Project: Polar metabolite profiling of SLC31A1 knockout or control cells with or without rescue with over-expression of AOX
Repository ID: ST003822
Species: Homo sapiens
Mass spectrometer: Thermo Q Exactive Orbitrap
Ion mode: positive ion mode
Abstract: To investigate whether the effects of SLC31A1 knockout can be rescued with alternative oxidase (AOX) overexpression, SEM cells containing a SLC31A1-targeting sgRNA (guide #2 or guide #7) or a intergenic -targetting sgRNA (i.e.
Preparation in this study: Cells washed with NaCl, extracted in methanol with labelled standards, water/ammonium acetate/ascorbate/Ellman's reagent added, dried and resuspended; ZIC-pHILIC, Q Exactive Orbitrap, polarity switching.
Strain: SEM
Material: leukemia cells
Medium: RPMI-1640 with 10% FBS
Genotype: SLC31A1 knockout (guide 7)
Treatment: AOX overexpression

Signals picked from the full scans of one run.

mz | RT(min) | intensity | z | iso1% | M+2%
253.033 | 8.74 | 9.0e4 | - | - | -
508.053 | 8.74 | 8.8e4 | - | - | -
633.064 | 8.74 | 8.8e4 | - | - | -
350.001 | 8.74 | 8.7e4 | - | - | -
366.065 | 8.74 | 8.5e4 | - | - | -
196.060 | 8.74 | 6.7e4 | - | - | -
452.320 | 8.74 | 6.5e4 | - | - | -
119.045 | 8.74 | 5.5e4 | - | - | -
322.076 | 8.76 | 3.1e5 | - | - | -
237.006 | 8.76 | 2.7e5 | - | - | -
218.066 | 8.76 | 2.2e5 | - | - | -
435.018 | 8.76 | 1.4e5 | - | - | -
143.048 | 8.76 | 1.1e5 | - | - | -
243.050 | 8.76 | 1.1e5 | - | - | -
364.988 | 8.76 | 1.1e5 | - | - | -
127.021 | 8.76 | 9.9e4 | - | - | -
367.003 | 8.76 | 8.9e4 | - | - | -
351.055 | 8.76 | 8.3e4 | - | - | -
362.019 | 8.76 | 8.3e4 | - | - | -
337.030 | 8.76 | 8.2e4 | - | - | -
246.061 | 8.76 | 8.1e4 | - | - | -
258.217 | 8.76 | 8.1e4 | - | - | -
414.059 | 8.76 | 7.8e4 | - | - | -
736.097 | 8.76 | 7.6e4 | - | - | -
279.090 | 8.76 | 7.5e4 | - | - | -
183.029 | 8.76 | 7.4e4 | - | - | -
273.018 | 8.76 | 7.3e4 | - | - | -
199.060 | 8.76 | 7.0e4 | - | - | -
302.086 | 8.76 | 6.2e4 | - | - | -
140.034 | 8.76 | 6.0e4 | - | - | -
255.016 | 8.78 | 2.7e5 | - | - | -
405.099 | 8.78 | 2.6e5 | - | - | -
249.060 | 8.78 | 2.4e5 | - | - | -
324.091 | 8.78 | 2.4e5 | - | - | -
400.143 | 8.78 | 1.9e5 | - | - | -
362.107 | 8.78 | 1.4e5 | - | - | -
310.039 | 8.78 | 1.1e5 | - | - | -
329.086 | 8.78 | 1.1e5 | - | - | -
126.017 | 8.78 | 9.6e4 | - | - | -
456.060 | 8.78 | 7.8e4 | - | - | -
406.097 | 8.78 | 6.2e4 | - | - | -
258.080 | 8.78 | 6.2e4 | - | - | -
95.060 | 8.78 | 4.8e4 | - | - | -
394.077 | 8.81 | 2.9e5 | - | - | -
279.070 | 8.81 | 1.8e5 | - | - | -
430.063 | 8.81 | 1.5e5 | - | - | -
146.980 | 8.81 | 1.4e5 | - | - | -
146.045 | 8.81 | 1.3e5 | - | - | -
374.129 | 8.81 | 1.3e5 | - | - | -
128.034 | 8.81 | 1.2e5 | - | - | -
408.112 | 8.81 | 1.2e5 | - | - | -
270.054 | 8.81 | 1.1e5 | - | - | -
370.096 | 8.81 | 1.0e5 | - | - | -
108.011 | 8.81 | 9.8e4 | - | - | -
297.057 | 8.81 | 8.1e4 | - | - | -
305.049 | 8.81 | 7.6e4 | - | - | -
279.049 | 8.81 | 7.6e4 | - | - | -
184.060 | 8.81 | 7.3e4 | - | - | -
391.017 | 8.81 | 6.8e4 | - | - | -
292.113 | 8.81 | 6.7e4 | - | - | -
758.074 | 8.81 | 6.5e4 | - | - | -
125.023 | 8.81 | 6.3e4 | - | - | -
366.082 | 8.81 | 6.2e4 | - | - | -
101.016 | 8.81 | 5.9e4 | - | - | -
416.067 | 8.83 | 3.0e5 | - | - | -
95.013 | 8.83 | 3.0e5 | - | - | -
288.069 | 8.83 | 2.7e5 | - | - | -
276.998 | 8.83 | 2.0e5 | - | - | -
156.029 | 8.83 | 1.9e5 | - | - | -
164.055 | 8.83 | 1.9e5 | - | - | -
314.107 | 8.83 | 1.8e5 | - | - | -
373.036 | 8.83 | 1.7e5 | - | - | -
284.097 | 8.83 | 1.5e5 | - | - | -
282.081 | 8.83 | 1.3e5 | - | - | -
85.028 | 8.83 | 1.2e5 | - | - | -
112.023 | 8.83 | 1.2e5 | - | - | -
92.016 | 8.83 | 1.2e5 | - | - | -
486.144 | 8.83 | 1.1e5 | - | - | -
491.100 | 8.83 | 1.1e5 | - | - | -
159.029 | 8.83 | 1.0e5 | - | - | -
111.008 | 8.83 | 9.1e4 | - | - | -
405.207 | 8.83 | 8.1e4 | - | - | -
413.037 | 8.83 | 7.7e4 | - | - | -
460.076 | 8.83 | 6.8e4 | - | - | -
742.088 | 8.83 | 6.4e4 | - | - | -
376.067 | 8.83 | 6.3e4 | - | - | -
98.984 | 8.86 | 2.8e5 | - | - | -
97.026 | 8.86 | 2.2e5 | - | - | -
72.080 | 8.86 | 2.2e5 | - | - | -
584.067 | 8.86 | 2.0e5 | - | - | -
209.077 | 8.86 | 2.0e5 | - | - | -
442.117 | 8.86 | 1.4e5 | - | - | -
248.035 | 8.86 | 1.3e5 | - | - | -
365.106 | 8.86 | 1.1e5 | - | - | -
566.057 | 8.86 | 8.7e4 | - | - | -
137.059 | 8.86 | 8.6e4 | - | - | -
329.144 | 8.86 | 8.5e4 | - | - | -
366.101 | 8.86 | 7.1e4 | - | - | -
531.093 | 8.88 | 2.0e5 | - | - | -
87.016 | 8.88 | 1.5e5 | - | - | -
113.023 | 8.88 | 1.2e5 | - | - | -
305.097 | 8.88 | 8.7e4 | - | - | -
316.058 | 8.88 | 7.1e4 | - | - | -
375.051 | 8.88 | 7.1e4 | - | - | -
281.105 | 8.88 | 6.8e4 | - | - | -
381.101 | 8.88 | 6.7e4 | - | - | -
155.034 | 8.88 | 6.6e4 | - | - | -
375.039 | 8.91 | 3.0e5 | - | - | -
370.051 | 8.91 | 2.6e5 | 1 | 32 | -
390.102 | 8.91 | 9.9e4 | - | - | -
385.043 | 8.91 | 8.7e4 | - | - | -
213.039 | 8.91 | 6.7e4 | - | - | -
428.138 | 8.93 | 2.9e5 | - | - | -
320.060 | 8.93 | 1.5e5 | - | - | -
398.015 | 8.93 | 1.5e5 | - | - | -
695.127 | 8.93 | 1.3e5 | - | - | -
417.067 | 8.93 | 1.0e5 | - | - | -
377.028 | 8.93 | 9.3e4 | - | - | -
119.035 | 8.93 | 8.3e4 | - | - | -
234.061 | 8.93 | 7.7e4 | - | - | -
73.789 | 8.93 | 7.4e4 | - | - | -
463.105 | 8.93 | 6.5e4 | - | - | -
617.108 | 8.93 | 6.5e4 | - | - | -
141.066 | 8.93 | 6.1e4 | - | - | -
157.133 | 8.93 | 5.6e4 | - | - | -
339.070 | 8.96 | 2.9e5 | - | - | -
292.102 | 8.96 | 2.1e5 | - | - | -
434.097 | 8.96 | 1.8e5 | - | - | -
327.070 | 8.96 | 1.6e5 | - | - | -
743.085 | 8.96 | 1.5e5 | - | - | -
85.052 | 8.96 | 1.1e5 | - | - | -
461.016 | 8.96 | 1.1e5 | - | - | -
551.073 | 8.96 | 9.3e4 | - | - | -
447.073 | 8.96 | 8.5e4 | - | - | -
175.043 | 8.96 | 7.8e4 | - | - | -
274.092 | 8.98 | 2.1e5 | - | - | -
414.123 | 8.98 | 1.6e5 | - | - | -
197.044 | 8.98 | 1.1e5 | - | - | -
386.092 | 8.98 | 8.7e4 | - | - | -
393.081 | 8.98 | 8.2e4 | - | - | -
738.129 | 8.98 | 7.6e4 | - | - | -
126.055 | 8.98 | 6.5e4 | - | - | -
131.047 | 9.01 | 2.9e5 | - | - | -
130.011 | 9.01 | 2.6e5 | - | - | -
147.029 | 9.01 | 2.2e5 | - | - | -
73.790 | 9.01 | 1.6e5 | - | - | -
96.044 | 9.01 | 1.1e5 | - | - | -
130.060 | 9.01 | 9.4e4 | - | - | -
577.119 | 9.01 | 8.5e4 | - | - | -
147.089 | 9.01 | 7.9e4 | - | - | -
130.033 | 9.01 | 7.9e4 | - | - | -
216.050 | 9.01 | 6.5e4 | - | - | -
848.125 | 9.03 | 2.1e5 | 1 | 37 | -
321.079 | 9.03 | 1.9e5 | - | - | -
200.068 | 9.03 | 9.6e4 | - | - | -
227.066 | 9.03 | 7.5e4 | - | - | -
391.047 | 9.03 | 7.4e4 | - | - | -
847.128 | 9.03 | 6.0e4 | - | - | -
194.084 | 9.03 | 5.6e4 | - | - | -
134.058 | 9.06 | 2.8e5 | - | - | -
74.023 | 9.06 | 2.8e5 | - | - | -
157.061 | 9.06 | 2.5e5 | - | - | -
200.055 | 9.06 | 1.7e5 | - | - | -
543.168 | 9.06 | 1.7e5 | - | - | -
219.047 | 9.06 | 1.5e5 | - | - | -
291.082 | 9.06 | 1.3e5 | - | - | -
431.057 | 9.06 | 1.2e5 | - | - | -
460.053 | 9.06 | 1.2e5 | - | - | -
271.043 | 9.06 | 1.2e5 | - | - | -
301.113 | 9.06 | 1.2e5 | - | - | -
457.129 | 9.06 | 1.1e5 | - | - | -
433.107 | 9.06 | 1.1e5 | - | - | -
686.091 | 9.06 | 8.7e4 | - | - | -
244.165 | 9.06 | 7.8e4 | - | - | -
363.031 | 9.06 | 7.4e4 | - | - | -
88.039 | 9.08 | 3.1e5 | - | - | -
492.114 | 9.08 | 1.8e5 | - | - | -
225.039 | 9.08 | 1.4e5 | - | - | -
253.092 | 9.08 | 1.2e5 | - | - | -
339.102 | 9.08 | 7.6e4 | - | - | -
149.071 | 9.08 | 7.1e4 | - | - | -
429.141 | 9.08 | 5.3e4 | - | - | -
403.083 | 9.11 | 2.1e5 | - | - | -
281.061 | 9.11 | 2.0e5 | - | - | -
693.130 | 9.11 | 1.3e5 | - | - | -
188.055 | 9.11 | 1.3e5 | - | - | -
231.061 | 9.11 | 1.3e5 | - | - | -
449.068 | 9.11 | 1.2e5 | - | - | -
451.106 | 9.11 | 7.6e4 | - | - | -
165.113 | 9.11 | 7.1e4 | - | - | -
299.072 | 9.11 | 6.3e4 | - | - | -
317.077 | 9.11 | 5.8e4 | - | - | -
239.066 | 9.13 | 2.4e5 | - | - | -
254.087 | 9.13 | 1.5e5 | - | - | -
373.074 | 9.13 | 1.3e5 | - | - | -
155.045 | 9.13 | 1.2e5 | - | - | -
409.097 | 9.13 | 1.1e5 | - | - | -
333.069 | 9.13 | 9.3e4 | - | - | -
323.144 | 9.13 | 7.9e4 | - | - | -
793.138 | 9.13 | 6.7e4 | - | - | -
